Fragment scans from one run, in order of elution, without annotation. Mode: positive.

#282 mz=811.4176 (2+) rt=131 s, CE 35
<m_z>308.238 439.171 456.240 533.440 538.168 657.125 665.778 666.552 671.150 672.025 680.069 680.991 722.657 723.434 727.320 727.969 736.263 737.015 780.287 787.798 788.506 793.141 794.072 994.370 995.505 1065.406 1066.386 1067.466 1136.439 1164.438 1165.429 1166.532 1221.462 1222.510 1223.525 1358.632</m_z>
<i>4.2 2.5 2.7 2.0 2.9 2.1 14.8 17.9 2.9 2.0 100.0 14.0 26.9 4.6 4.3 7.9 81.7 84.3 3.6 11.6 14.8 12.7 4.8 6.9 3.9 12.3 7.6 2.7 2.2 28.8 19.5 6.3 13.8 13.3 4.0 2.2</i>

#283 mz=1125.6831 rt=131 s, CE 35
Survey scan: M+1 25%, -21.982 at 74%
<m_z>864.499 865.525 949.583 995.541 996.494 1038.648 1039.569 1063.733 1066.028 1066.676 1067.591 1068.559 1096.630 1097.662 1106.536 1107.566</m_z>
<i>3.4 2.8 2.9 6.9 7.8 4.5 5.0 2.3 16.6 61.8 100.0 6.4 2.2 4.1 15.7 29.1</i>

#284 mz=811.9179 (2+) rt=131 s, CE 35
<m_z>308.271 666.233 667.068 671.604 680.191 680.944 722.815 723.520 727.900 728.549 736.931 737.944 780.085 788.522 789.531 793.505 794.442 995.408 1065.330 1066.407 1067.367 1164.416 1165.461 1166.526 1221.629 1222.543 1223.495</m_z>
<i>2.1 16.3 7.6 2.3 48.7 21.1 11.8 7.5 3.3 4.1 100.0 7.7 2.8 14.9 2.4 7.2 3.4 3.2 3.5 6.7 2.9 6.6 20.3 7.5 5.0 8.4 5.9</i>

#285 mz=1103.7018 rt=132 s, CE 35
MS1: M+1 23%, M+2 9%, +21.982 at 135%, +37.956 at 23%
<m_z>339.048 340.228 373.284 485.148 486.288 487.296 504.283 505.262 506.353 536.046 590.379 600.631 607.047 607.664 608.445 609.388 633.468 638.221 647.303 648.369 649.364 665.120 666.298 667.290 712.329 746.492 817.978 892.278 893.338 930.540 972.484 990.596 1044.297 1045.379 1046.085 1085.534</m_z>
<i>6.8 6.2 5.1 7.0 27.2 13.3 7.1 6.9 5.0 3.4 3.1 7.5 3.5 5.1 16.1 4.7 9.7 6.4 23.9 24.5 25.1 52.1 91.2 100.0 4.7 6.0 4.1 3.8 14.5 3.8 5.7 4.6 5.3 45.3 3.9 36.7</i>

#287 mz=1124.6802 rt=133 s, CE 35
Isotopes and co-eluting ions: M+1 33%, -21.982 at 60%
<m_z>863.550 864.496 898.517 949.548 994.614 995.574 1037.590 1038.605 1065.552 1066.546 1067.607 1095.625 1096.646 1105.580 1106.594</m_z>
<i>3.0 2.7 2.0 2.3 6.9 8.8 5.4 5.9 84.0 100.0 5.3 2.5 3.6 20.2 27.2</i>

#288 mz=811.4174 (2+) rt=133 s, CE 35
<m_z>308.346 666.050 666.920 671.502 679.796 680.511 722.629 723.537 727.285 727.965 736.562 737.455 780.515 787.750 788.553 793.169 793.982 994.361 995.358 1065.406 1066.444 1164.475 1165.535 1166.501 1221.521 1222.476 1223.503</m_z>
<i>3.3 23.1 4.6 2.2 41.2 44.2 17.3 2.8 2.5 5.1 100.0 17.1 2.2 11.0 11.1 6.8 5.0 4.9 3.1 10.2 6.3 18.4 13.2 4.6 9.7 9.0 4.0</i>

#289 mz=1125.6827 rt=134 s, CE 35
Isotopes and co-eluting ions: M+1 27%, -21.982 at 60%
<m_z>865.511 900.522 995.664 996.558 1039.637 1065.772 1066.666 1067.585 1068.741 1097.655 1106.505 1107.586</m_z>
<i>3.4 3.0 3.0 9.4 5.6 3.3 40.3 100.0 4.7 2.5 5.4 29.0</i>

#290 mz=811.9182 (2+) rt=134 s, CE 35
<m_z>308.189 365.189 456.339 611.215 612.412 666.204 667.037 671.690 680.171 680.922 681.954 714.208 722.222 723.152 723.970 728.592 736.758 737.508 780.314 788.722 789.438 793.856 794.505 995.531 996.442 1066.526 1067.416 1164.446 1165.473 1166.439 1167.572 1221.472 1222.529 1223.431 1224.500 1360.589</m_z>
<i>4.3 2.9 3.2 2.7 2.4 12.0 20.2 4.5 32.5 57.0 4.2 2.5 3.3 18.6 3.6 5.5 51.4 100.0 4.4 18.8 4.0 7.4 10.2 5.1 2.8 8.1 6.2 6.9 15.8 17.8 7.9 2.4 8.4 12.5 3.9 4.3</i>

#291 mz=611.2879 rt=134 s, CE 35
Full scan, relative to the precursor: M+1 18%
<m_z>195.133 196.190 236.178 237.144 337.263 365.183 366.203 368.173 369.175 381.354 397.222 398.233 399.199 435.038 436.229 437.223 438.306 448.173 449.191 450.290 561.219 578.221 579.184 592.287 593.213</m_z>
<i>14.7 7.5 5.7 4.0 2.1 7.5 12.7 6.4 8.6 2.7 40.0 82.4 12.7 4.2 5.9 13.1 2.1 43.6 100.0 18.6 2.1 27.1 8.3 2.8 4.0</i>

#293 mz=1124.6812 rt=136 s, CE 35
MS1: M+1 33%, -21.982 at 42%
<m_z>863.332 864.478 994.547 995.531 1037.627 1038.602 1065.588 1066.591 1067.501 1095.542 1096.643 1105.628 1106.565</m_z>
<i>3.5 2.8 6.4 7.9 4.5 5.2 67.4 100.0 3.6 2.3 3.0 18.2 25.4</i>

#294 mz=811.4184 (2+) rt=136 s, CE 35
<m_z>308.273 533.432 658.179 665.760 666.373 667.032 671.342 680.086 680.911 681.636 713.883 722.414 723.051 727.746 728.642 736.265 736.953 737.921 780.283 787.671 788.467 792.805 793.406 794.139 994.410 995.405 1065.394 1066.435 1136.620 1137.535 1164.490 1165.413 1166.410 1221.463 1222.471 1223.491</m_z>
<i>3.6 3.3 3.0 16.8 19.8 4.9 4.6 93.4 13.7 3.3 2.8 16.0 18.5 8.3 4.2 62.7 100.0 5.5 5.7 10.3 15.8 5.6 6.4 8.0 8.2 5.8 13.0 8.2 2.9 2.9 24.3 24.2 7.4 15.6 11.6 4.2</i>

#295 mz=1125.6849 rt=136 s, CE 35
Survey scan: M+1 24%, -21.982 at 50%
<m_z>865.518 995.654 996.657 1039.464 1066.019 1066.770 1067.599 1068.541 1097.556 1106.788 1107.563</m_z>
<i>3.4 3.4 8.3 7.2 6.5 23.4 100.0 6.2 4.4 7.6 27.9</i>

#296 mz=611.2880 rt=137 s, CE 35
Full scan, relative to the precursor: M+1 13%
<m_z>174.227 195.113 196.201 224.211 236.227 237.234 337.263 365.197 366.236 367.290 368.267 369.198 397.293 398.203 399.227 436.127 437.192 448.198 449.204 450.280 578.191 579.227 592.221 593.214</m_z>
<i>2.7 14.8 8.3 2.5 6.9 4.5 2.3 6.2 12.2 3.7 7.2 7.2 45.9 71.9 15.6 6.6 12.7 43.9 100.0 19.9 27.3 7.4 3.9 4.1</i>

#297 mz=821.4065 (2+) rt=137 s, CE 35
<m_z>396.446 478.357 583.418 631.382 648.396 668.496 676.734 677.542 681.615 682.347 684.413 693.400 694.125 701.955 712.638 724.690 733.556 738.640 799.655 803.976 804.938 962.421 963.512 1059.221 1070.619 1133.288 1134.545 1141.419 1169.411 1170.387 1226.396 1227.525 1246.384 1247.568 1363.637 1364.546</m_z>
<i>21.6 23.8 30.9 19.6 38.0 100.0 26.5 22.4 17.3 30.2 15.1 15.2 16.2 27.9 18.2 22.2 59.2 21.8 18.9 68.7 22.0 18.4 18.9 23.8 23.8 72.8 37.6 16.9 81.4 45.0 60.4 51.0 60.0 17.6 16.2 25.3</i>

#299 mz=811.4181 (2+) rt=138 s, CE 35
<m_z>308.260 538.289 657.545 666.072 666.882 671.171 679.749 680.508 681.479 722.622 723.442 727.325 728.137 736.533 737.393 780.597 788.106 788.893 792.658 793.553 994.402 995.393 1065.372 1066.401 1067.415 1136.496 1164.458 1165.504 1166.587 1221.542 1222.515 1223.555</m_z>
<i>2.8 2.6 3.3 24.7 2.6 2.5 43.1 41.4 2.3 19.1 3.9 3.3 5.1 100.0 24.3 2.2 16.8 3.3 4.1 9.1 5.4 3.2 9.0 7.7 2.4 2.1 22.4 17.2 4.4 11.9 8.9 3.5</i>

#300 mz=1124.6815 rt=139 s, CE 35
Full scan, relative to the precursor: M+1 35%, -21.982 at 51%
<m_z>863.446 864.452 898.421 899.569 948.501 949.552 994.524 995.512 1037.508 1038.573 1062.729 1065.605 1066.582 1067.607 1095.555 1096.646 1105.562 1106.576</m_z>
<i>4.2 3.3 2.4 2.2 2.5 2.3 8.9 8.4 5.3 7.8 2.5 98.4 100.0 5.0 4.4 2.9 22.3 26.1</i>

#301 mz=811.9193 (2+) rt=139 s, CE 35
<m_z>308.129 439.221 538.217 658.346 666.213 666.869 667.504 671.606 680.400 681.333 682.007 722.826 723.560 728.164 728.846 736.792 737.662 780.303 788.509 789.393 793.165 794.066 994.369 995.378 996.421 1065.391 1066.453 1067.413 1137.540 1164.596 1165.504 1166.457 1167.463 1221.477 1222.508 1223.517</m_z>
<i>4.4 2.8 2.3 2.1 20.3 12.1 4.5 2.6 100.0 10.5 2.1 13.2 12.1 8.8 3.6 97.2 52.3 2.3 23.4 3.8 5.6 11.4 3.1 5.2 2.0 6.7 11.5 5.1 2.1 13.8 23.4 9.6 3.6 5.7 12.3 5.9</i>

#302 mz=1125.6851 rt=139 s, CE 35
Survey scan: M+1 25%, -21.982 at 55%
<m_z>864.402 865.576 899.486 950.603 995.359 996.573 1038.562 1039.571 1065.656 1066.570 1067.564 1068.621 1097.662 1106.574 1107.552 1108.686</m_z>
<i>4.0 2.4 2.0 2.6 6.0 9.3 4.6 6.6 5.4 63.0 100.0 4.9 3.7 14.2 29.2 2.6</i>

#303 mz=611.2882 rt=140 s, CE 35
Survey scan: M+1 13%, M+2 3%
<m_z>174.111 192.155 195.091 196.070 236.195 237.261 365.158 366.235 367.120 368.117 369.236 381.269 397.222 398.202 399.196 435.246 436.141 437.140 448.257 449.225 450.211 560.908 578.221 579.251 592.274 593.188</m_z>
<i>2.4 2.4 13.8 6.5 6.1 4.3 6.0 15.1 3.7 5.3 8.9 2.0 37.0 78.7 12.3 3.2 6.1 12.3 50.3 100.0 18.9 2.3 26.7 4.0 2.9 2.9</i>

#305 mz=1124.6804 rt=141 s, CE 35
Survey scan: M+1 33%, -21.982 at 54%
<m_z>863.412 864.432 899.535 949.580 994.513 995.546 1037.542 1038.575 1062.671 1065.719 1066.609 1067.633 1095.571 1096.711 1105.736 1106.632</m_z>
<i>2.9 5.1 2.2 2.3 4.3 9.9 2.7 7.4 2.3 64.0 100.0 6.1 2.3 4.0 15.5 27.7</i>

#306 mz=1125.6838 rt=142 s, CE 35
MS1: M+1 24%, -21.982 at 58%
<m_z>864.641 865.456 950.624 995.737 996.595 1038.762 1039.698 1063.755 1066.038 1066.778 1067.619 1068.580 1097.560 1106.673 1107.621</m_z>
<i>2.6 3.6 2.9 7.4 9.4 2.7 7.3 2.4 14.1 61.7 100.0 6.3 4.3 11.8 31.1</i>

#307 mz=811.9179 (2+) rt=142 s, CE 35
<m_z>308.168 666.245 666.984 671.743 680.176 681.002 722.986 724.012 727.975 736.813 737.493 788.288 789.031 793.605 794.443 994.454 995.436 1065.338 1066.422 1067.396 1164.485 1165.477 1166.479 1167.487 1221.602 1222.494 1223.436</m_z>
<i>2.8 20.7 8.7 2.1 60.7 27.7 20.3 2.2 8.0 100.0 42.7 14.7 8.7 9.1 3.1 4.0 4.1 4.8 8.6 4.9 10.9 20.1 8.3 2.5 4.8 12.9 7.6</i>

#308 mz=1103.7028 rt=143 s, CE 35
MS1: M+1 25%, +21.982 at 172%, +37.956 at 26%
<m_z>357.371 367.365 391.319 392.171 438.133 485.159 486.420 487.281 502.221 504.095 505.214 515.203 519.570 537.948 579.525 599.427 608.159 633.443 639.368 647.130 648.307 649.185 665.227 666.273 667.374 673.129 732.373 762.637 835.506 875.481 893.169 942.718 971.030 972.314 1045.279 1085.576</m_z>
<i>4.9 4.0 11.9 3.8 6.7 12.8 21.8 14.3 3.5 6.6 5.7 3.9 5.2 5.8 3.6 3.7 5.3 4.2 8.6 9.2 21.5 18.1 36.8 86.1 100.0 3.5 6.6 5.2 4.6 10.8 20.0 3.6 5.8 5.1 12.9 61.4</i>

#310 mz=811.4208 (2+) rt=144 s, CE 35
<m_z>308.325 538.054 666.081 666.962 671.568 680.086 680.961 722.520 723.403 727.784 728.772 736.543 737.392 788.121 788.955 792.755 793.464 794.365 994.365 995.360 1065.362 1066.426 1067.520 1164.504 1165.522 1166.519 1221.517 1222.535 1223.615</m_z>
<i>2.8 2.0 22.6 5.2 2.6 64.9 11.7 19.6 3.0 6.9 2.2 100.0 19.9 13.5 2.1 2.4 8.7 2.3 6.1 4.1 8.0 6.0 2.4 17.4 13.5 5.2 10.4 7.1 2.5</i>

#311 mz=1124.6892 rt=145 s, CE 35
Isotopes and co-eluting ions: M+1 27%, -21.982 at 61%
<m_z>864.521 949.579 994.637 995.551 1038.613 1065.696 1066.568 1067.636 1096.588 1105.547 1106.575</m_z>
<i>3.7 2.2 4.5 7.8 5.9 37.6 100.0 6.8 3.9 5.8 31.3</i>

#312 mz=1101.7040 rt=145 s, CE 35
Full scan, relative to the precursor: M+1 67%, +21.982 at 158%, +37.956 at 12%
<m_z>339.250 357.315 391.259 485.297 486.264 504.200 514.259 598.169 607.269 632.324 647.264 665.232 745.338 833.561 859.326 891.371 892.270 970.453 988.033 1043.479 1083.546</m_z>
<i>4.9 2.5 2.9 13.3 5.6 5.9 2.9 2.1 10.3 3.1 21.4 100.0 2.1 2.3 2.6 4.4 5.4 2.4 3.5 14.3 21.2</i>

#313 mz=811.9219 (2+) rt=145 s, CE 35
<m_z>308.199 657.708 666.182 667.012 680.112 680.944 722.743 723.577 727.981 728.744 737.013 737.900 788.724 789.604 793.710 794.391 995.310 996.329 1065.505 1066.447 1067.466 1164.486 1165.454 1166.489 1221.696 1222.521 1223.522</m_z>
<i>2.2 2.3 15.2 11.3 36.1 40.2 7.5 10.1 6.0 2.5 100.0 12.9 16.1 2.3 7.5 5.1 3.2 2.1 2.4 6.2 4.8 6.6 15.2 9.4 3.5 5.8 6.1</i>

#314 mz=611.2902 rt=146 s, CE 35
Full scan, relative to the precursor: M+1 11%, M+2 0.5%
<m_z>192.150 195.107 196.244 236.153 237.202 338.310 348.163 365.246 366.210 367.254 368.162 369.175 381.116 397.235 398.221 399.301 435.124 436.124 437.241 438.128 448.288 449.214 450.224 577.645 578.249 579.266 592.129 593.172</m_z>
<i>2.4 16.7 7.9 8.3 4.2 2.1 2.2 6.5 14.1 3.3 6.5 10.7 2.1 36.5 93.1 16.3 2.1 8.6 13.0 2.5 53.0 100.0 16.1 3.9 26.0 7.0 3.6 3.7</i>

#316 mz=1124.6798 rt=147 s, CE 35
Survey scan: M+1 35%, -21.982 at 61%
<m_z>863.420 864.430 994.488 995.504 1038.577 1065.577 1066.555 1067.553 1096.604 1105.557 1106.582</m_z>
<i>2.5 3.1 3.7 8.9 5.7 39.3 100.0 6.5 3.8 9.5 25.3</i>

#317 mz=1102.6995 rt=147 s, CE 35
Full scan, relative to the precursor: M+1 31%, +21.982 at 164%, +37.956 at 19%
<m_z>338.200 339.360 391.142 392.367 438.005 485.333 486.285 487.286 504.360 505.217 514.212 536.284 537.410 598.218 607.230 608.292 632.195 637.197 647.226 648.222 665.210 666.225 713.477 730.229 746.063 834.304 835.458 874.388 875.425 892.089 893.408 970.418 971.298 989.409 1044.379 1084.436</m_z>
<i>2.3 6.8 4.3 2.7 2.3 19.4 21.1 6.2 5.0 2.4 7.0 3.5 4.1 3.0 6.2 6.5 3.0 2.4 16.5 20.9 59.2 100.0 4.2 2.6 4.2 3.0 4.8 3.3 4.2 9.4 5.8 2.3 4.2 6.5 31.7 32.7</i>

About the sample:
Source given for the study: Spinacia oleracea
Mass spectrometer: LTQ-FT (Thermo Fisher Scientific)
This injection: tissue: leaf; cultivar: Wasesaradaakari; organism: Spinacia oleracea
Accession: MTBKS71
